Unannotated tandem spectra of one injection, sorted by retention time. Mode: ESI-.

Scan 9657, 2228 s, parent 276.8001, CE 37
89.0621, 3; 126.9054, 99; 268.7068, 3; 276.8001, 100

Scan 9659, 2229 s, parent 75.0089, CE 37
72.9934, 7; 75.0090, 100

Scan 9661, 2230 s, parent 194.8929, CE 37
70.9691, 8; 126.9054, 100; 194.8938, 6

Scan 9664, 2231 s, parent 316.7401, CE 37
112.9859, 21; 126.9051, 26; 152.8617, 3; 316.7403, 100

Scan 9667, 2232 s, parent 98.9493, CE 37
62.0188, 2; 67.0289, 2; 72.9738, 3; 98.9494, 100

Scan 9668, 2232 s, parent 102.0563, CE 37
53.8539, 54; 56.5964, 43; 72.1124, 100

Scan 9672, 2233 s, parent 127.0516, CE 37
126.9054, 100; 127.0487, 1

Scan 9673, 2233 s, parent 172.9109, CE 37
75.0089, 100; 154.9479, 47

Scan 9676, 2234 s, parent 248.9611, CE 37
54.4824, 7; 57.0746, 6; 69.4413, 7; 75.6101, 9; 97.6304, 8; 112.9857, 100

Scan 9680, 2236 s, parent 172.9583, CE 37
63.6530, 2; 69.8658, 2; 72.2720, 4; 75.0089, 100; 86.4321, 2; 96.6038, 2; 154.9480, 40; 172.9585, 4

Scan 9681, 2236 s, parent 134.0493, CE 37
88.9355, 5; 107.0366, 27; 120.9401, 5; 134.0477, 100

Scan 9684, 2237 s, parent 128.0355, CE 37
55.6417, 8; 58.8400, 8; 62.4151, 8; 62.5669, 7; 72.1257, 8; 72.5546, 14; 72.6109, 8; 128.0358, 100

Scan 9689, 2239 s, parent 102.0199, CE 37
60.0176, 94; 61.8875, 77; 65.2449, 83; 69.1087, 82; 70.1809, 100; 89.1668, 77

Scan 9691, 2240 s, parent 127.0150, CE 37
126.9054, 100

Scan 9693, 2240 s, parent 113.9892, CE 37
65.5314, 100; 95.1657, 72

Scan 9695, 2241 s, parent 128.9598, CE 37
120.5533, 100

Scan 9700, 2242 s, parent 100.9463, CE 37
72.4162, 16; 73.1777, 7; 100.9464, 100

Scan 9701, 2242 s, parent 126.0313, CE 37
75.9706, 100

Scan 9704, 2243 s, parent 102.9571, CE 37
52.7555, 94; 58.4842, 94; 76.7326, 96; 95.2819, 100

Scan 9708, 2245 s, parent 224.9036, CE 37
71.8820, 4; 126.9053, 100; 224.9051, 4

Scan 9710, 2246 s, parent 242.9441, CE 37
84.8946, 8; 118.9666, 14; 146.9615, 63; 174.9566, 100

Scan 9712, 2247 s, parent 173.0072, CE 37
72.5419, 3; 75.0090, 100; 75.7789, 2; 116.1832, 2; 154.9478, 47

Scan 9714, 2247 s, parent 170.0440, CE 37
60.9094, 12; 92.7166, 13; 94.7777, 11; 102.0565, 100; 118.8816, 13

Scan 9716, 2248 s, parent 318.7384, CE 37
126.9056, 13; 240.8024, 5; 301.2330, 7; 309.3093, 6; 318.7390, 100

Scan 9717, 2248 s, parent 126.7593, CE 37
126.9054, 100

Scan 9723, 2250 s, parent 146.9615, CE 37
61.4580, 87; 62.9085, 81; 68.8398, 92; 82.7183, 97; 84.1454, 100; 115.5520, 94

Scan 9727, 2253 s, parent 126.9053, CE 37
126.9054, 100

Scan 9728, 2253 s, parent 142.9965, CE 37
58.1298, 7; 71.4718, 35; 75.0090, 100; 78.3016, 7; 84.6351, 8; 117.2472, 7; 133.4510, 6

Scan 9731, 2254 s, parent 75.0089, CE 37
71.2739, 2; 72.9933, 7; 75.0089, 100

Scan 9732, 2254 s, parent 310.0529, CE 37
94.0391, 51; 102.0559, 100; 170.0443, 71; 174.0779, 87; 304.0016, 56

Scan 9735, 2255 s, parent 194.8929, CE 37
126.9054, 100; 194.8934, 6

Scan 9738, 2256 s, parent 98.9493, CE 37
51.0115, 3; 65.8701, 3; 71.6678, 3; 71.7294, 7; 82.9542, 5; 85.5971, 3; 91.8435, 3; 98.9492, 100

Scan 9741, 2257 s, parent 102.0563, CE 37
51.3343, 87; 54.1929, 84; 54.9197, 91; 65.8542, 90; 67.5645, 88; 72.1106, 96; 74.2890, 89; 84.3234, 99; 99.7111, 90; 102.0565, 100

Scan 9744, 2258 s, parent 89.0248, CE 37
62.2265, 22; 74.0137, 25; 79.8938, 25; 89.0249, 100

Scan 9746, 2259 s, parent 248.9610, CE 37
60.1104, 9; 60.8552, 8; 72.6026, 11; 96.5076, 9; 112.9861, 100; 126.2074, 9; 129.0484, 11

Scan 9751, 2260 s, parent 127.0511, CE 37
126.9054, 100

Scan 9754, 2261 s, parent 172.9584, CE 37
75.0090, 100; 154.9479, 53; 172.9588, 5

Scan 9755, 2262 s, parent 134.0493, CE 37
69.0287, 5; 103.0336, 5; 107.0367, 29; 134.0474, 100

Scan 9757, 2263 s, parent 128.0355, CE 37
72.2710, 15; 82.3047, 11; 96.4959, 9; 120.8535, 11; 128.0357, 100

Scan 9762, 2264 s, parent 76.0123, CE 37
61.6711, 24; 67.4111, 22; 76.0125, 100

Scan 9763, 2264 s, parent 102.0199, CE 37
58.0375, 86; 68.0966, 81; 74.3924, 74; 76.2223, 87; 79.5105, 100

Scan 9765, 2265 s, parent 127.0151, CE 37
126.9054, 100

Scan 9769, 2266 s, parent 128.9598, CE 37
53.0601, 89; 58.0726, 97; 68.0305, 91; 72.0164, 95; 81.0789, 78; 81.1003, 87; 81.9745, 96; 86.9247, 85; 93.0225, 83; 96.1123, 82; 106.0204, 100; 109.1435, 93; 117.8353, 73; 120.9025, 77

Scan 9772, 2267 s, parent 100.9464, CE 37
50.8522, 7; 72.4138, 17; 75.3639, 7; 100.9465, 100

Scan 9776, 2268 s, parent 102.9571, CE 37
53.6196, 37; 54.8392, 43; 56.8606, 43; 60.3954, 45; 72.5469, 100

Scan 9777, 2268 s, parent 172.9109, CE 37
75.0090, 100; 98.1171, 3; 154.9479, 62

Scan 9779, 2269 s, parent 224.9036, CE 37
126.9054, 100; 224.9038, 2

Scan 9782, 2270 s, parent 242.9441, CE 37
118.9668, 12; 120.8657, 6; 146.9622, 59; 164.8682, 5; 174.9567, 100; 193.0151, 6

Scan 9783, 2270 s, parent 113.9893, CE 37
58.9593, 90; 59.9109, 83; 62.0583, 76; 68.0914, 96; 71.0115, 81; 72.8790, 90; 72.8833, 80; 74.0951, 81; 74.9875, 74; 87.0081, 74; 99.0381, 100; 100.1387, 87; 105.0786, 93; 105.1209, 81

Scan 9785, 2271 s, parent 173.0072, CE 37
75.0089, 100; 154.9481, 48

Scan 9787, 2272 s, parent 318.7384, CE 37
65.8808, 4; 115.9938, 5; 126.9055, 28; 318.7387, 100

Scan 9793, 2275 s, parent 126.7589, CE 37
126.9054, 100

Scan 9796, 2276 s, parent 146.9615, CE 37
59.5385, 100; 63.5163, 88; 80.3023, 89; 85.9245, 86; 99.6268, 83; 119.2271, 93; 134.4314, 95

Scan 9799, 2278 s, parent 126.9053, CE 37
126.9054, 100

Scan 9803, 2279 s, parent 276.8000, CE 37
106.2743, 2; 126.9055, 100; 225.6786, 2; 243.2467, 2; 276.8002, 61

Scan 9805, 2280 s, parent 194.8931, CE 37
72.2181, 2; 126.9054, 100; 194.8932, 2

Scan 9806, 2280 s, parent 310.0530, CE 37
59.0473, 71; 170.0440, 100; 268.1272, 81; 268.2819, 79

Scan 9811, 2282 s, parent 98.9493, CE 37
62.9304, 3; 76.0878, 3; 82.9544, 3; 98.9493, 100

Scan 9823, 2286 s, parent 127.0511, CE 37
126.9054, 100

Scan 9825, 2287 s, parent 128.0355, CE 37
53.1766, 16; 62.5899, 15; 72.5440, 24; 119.0641, 15; 128.0357, 100

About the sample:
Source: Mus musculus
Instrument: Thermo Q Exactive Plus Orbitrap
Genotype: wild type
Time: 60 min after glutamine
Material: primary hepatocytes
Treatment: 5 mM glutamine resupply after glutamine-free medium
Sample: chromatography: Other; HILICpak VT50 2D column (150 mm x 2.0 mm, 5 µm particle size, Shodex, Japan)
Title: GLS2KO vs WT mouse hepatocytes
Accession: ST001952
